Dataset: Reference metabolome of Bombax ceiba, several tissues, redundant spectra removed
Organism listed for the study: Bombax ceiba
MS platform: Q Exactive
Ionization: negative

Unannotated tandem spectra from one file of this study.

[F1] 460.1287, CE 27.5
| m/z | rel. int. |
|---|---|
| 179.0706 | 100 |
| 164.0470 | 75 |
| 211.0428 | 35 |
| 341.1239 | 31 |
| 196.0192 | 27 |
| 180.9958 | 20 |
| 195.0114 | 18 |
| 373.0959 | 11 |
| 179.9879 | 9 |
| 298.0754 | 9 |
| 120.0114 | 7 |
| 180.0740 | 6 |
| 161.0233 | 4 |
| 167.0343 | 4 |
| 165.0504 | 3 |
| 181.0312 | 3 |
| 59.0126 | 3 |
| 170.0038 | 2 |
| 342.1264 | 2 |
| 212.0462 | 2 |
| 225.1133 | 2 |
| 71.0127 | 2 |

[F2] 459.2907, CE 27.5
| m/z | rel. int. |
|---|---|
| 163.1120 | 100 |
| 459.2906 | 82 |
| 107.0491 | 26 |
| 283.1704 | 23 |
| 295.1703 | 14 |
| 164.1153 | 6 |
| 284.1746 | 2 |

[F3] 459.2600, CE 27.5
| m/z | rel. int. |
|---|---|
| 59.0125 | 100 |
| 121.0285 | 75 |
| 401.0875 | 45 |
| 325.2016 | 18 |
| 313.0719 | 15 |
| 402.0904 | 7 |
| 225.0549 | 6 |
| 181.0651 | 5 |
| 357.0616 | 4 |
| 122.0318 | 4 |
| 197.1182 | 4 |
| 211.1341 | 3 |
| 307.1924 | 3 |
| 109.0649 | 3 |
| 91.0390 | 3 |
| 75.0077 | 2 |

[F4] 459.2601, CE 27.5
| m/z | rel. int. |
|---|---|
| 59.0125 | 100 |
| 71.0126 | 8 |
| 223.1334 | 7 |
| 89.0232 | 6 |
| 101.0233 | 6 |
| 161.0447 | 4 |
| 113.0232 | 4 |
| 61.9871 | 2 |
| 85.0283 | 2 |
| 119.0338 | 2 |

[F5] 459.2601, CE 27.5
| m/z | rel. int. |
|---|---|
| 59.0125 | 100 |
| 223.1334 | 77 |
| 253.0925 | 14 |
| 89.0231 | 13 |
| 71.0125 | 12 |
| 101.0232 | 8 |
| 205.1226 | 7 |
| 119.0338 | 7 |
| 195.1386 | 7 |
| 113.0233 | 6 |
| 61.9871 | 6 |
| 224.1371 | 5 |
| 161.0445 | 4 |
| 399.2397 | 4 |
| 179.0554 | 3 |
| 167.1061 | 3 |
| 179.1429 | 3 |
| 85.0282 | 2 |

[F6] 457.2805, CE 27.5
| m/z | rel. int. |
|---|---|
| 277.2172 | 100 |
| 278.2213 | 12 |
| 59.0124 | 7 |
| 179.0552 | 7 |
| 71.0126 | 4 |
| 89.0232 | 4 |
| 101.0230 | 3 |
| 114.8685 | 2 |
| 119.0340 | 2 |

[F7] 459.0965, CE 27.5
| m/z | rel. int. |
|---|---|
| 87.0075 | 100 |
| 179.0706 | 53 |
| 209.0275 | 30 |
| 164.0470 | 25 |
| 72.9740 | 22 |
| 341.1242 | 19 |
| 194.0036 | 15 |
| 59.0124 | 9 |
| 195.0118 | 7 |
| 373.0959 | 5 |
| 211.0425 | 5 |
| 196.0195 | 4 |
| 180.0741 | 3 |
| 210.0324 | 3 |
| 459.0962 | 3 |
| 71.0126 | 2 |
| 178.9799 | 2 |
| 179.9871 | 2 |
| 342.1270 | 2 |
| 180.9954 | 2 |

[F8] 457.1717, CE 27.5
| m/z | rel. int. |
|---|---|
| 59.0125 | 100 |
| 71.0125 | 11 |
| 415.1606 | 11 |
| 269.1028 | 10 |
| 101.0232 | 8 |
| 85.0282 | 7 |
| 161.0450 | 5 |
| 73.0281 | 5 |
| 113.0236 | 4 |
| 89.0232 | 4 |
| 83.0125 | 3 |
| 397.1509 | 3 |
| 251.0931 | 3 |

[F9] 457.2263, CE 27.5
| m/z | rel. int. |
|---|---|
| 115.9196 | 100 |
| 116.9276 | 6 |
| 99.9246 | 5 |
| 116.9197 | 5 |
| 172.9540 | 5 |
| 457.2253 | 4 |
| 100.9321 | 3 |

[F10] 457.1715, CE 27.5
| m/z | rel. int. |
|---|---|
| 89.0232 | 100 |
| 71.0125 | 75 |
| 59.0125 | 73 |
| 148.0520 | 57 |
| 125.0234 | 43 |
| 233.0663 | 37 |
| 293.0880 | 25 |
| 99.0076 | 15 |
| 101.0232 | 15 |
| 163.0756 | 15 |
| 149.0446 | 12 |
| 97.0283 | 11 |
| 73.0282 | 10 |
| 131.0339 | 9 |
| 85.0282 | 9 |
| 115.0389 | 8 |
| 191.0554 | 8 |
| 113.0233 | 7 |
| 69.0333 | 6 |
| 83.0125 | 5 |
| 81.0332 | 5 |
| 95.0126 | 4 |

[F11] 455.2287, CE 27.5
| m/z | rel. int. |
|---|---|
| 251.1651 | 100 |
| 59.0125 | 72 |
| 455.2286 | 35 |
| 249.1494 | 30 |
| 71.0126 | 24 |
| 101.0232 | 16 |
| 73.0282 | 16 |
| 413.2185 | 12 |
| 149.0599 | 10 |
| 252.1682 | 9 |
| 205.1590 | 7 |
| 233.1553 | 7 |
| 85.0281 | 7 |
| 113.0233 | 6 |
| 89.0231 | 6 |
| 161.0448 | 5 |
| 83.0128 | 5 |
| 203.0556 | 5 |
| 395.2066 | 5 |
| 99.0076 | 2 |
| 143.0340 | 2 |
| 177.1279 | 2 |

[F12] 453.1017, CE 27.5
| m/z | rel. int. |
|---|---|
| 78.9577 | 100 |
| 110.9841 | 94 |
| 110.8980 | 7 |
| 453.1082 | 3 |
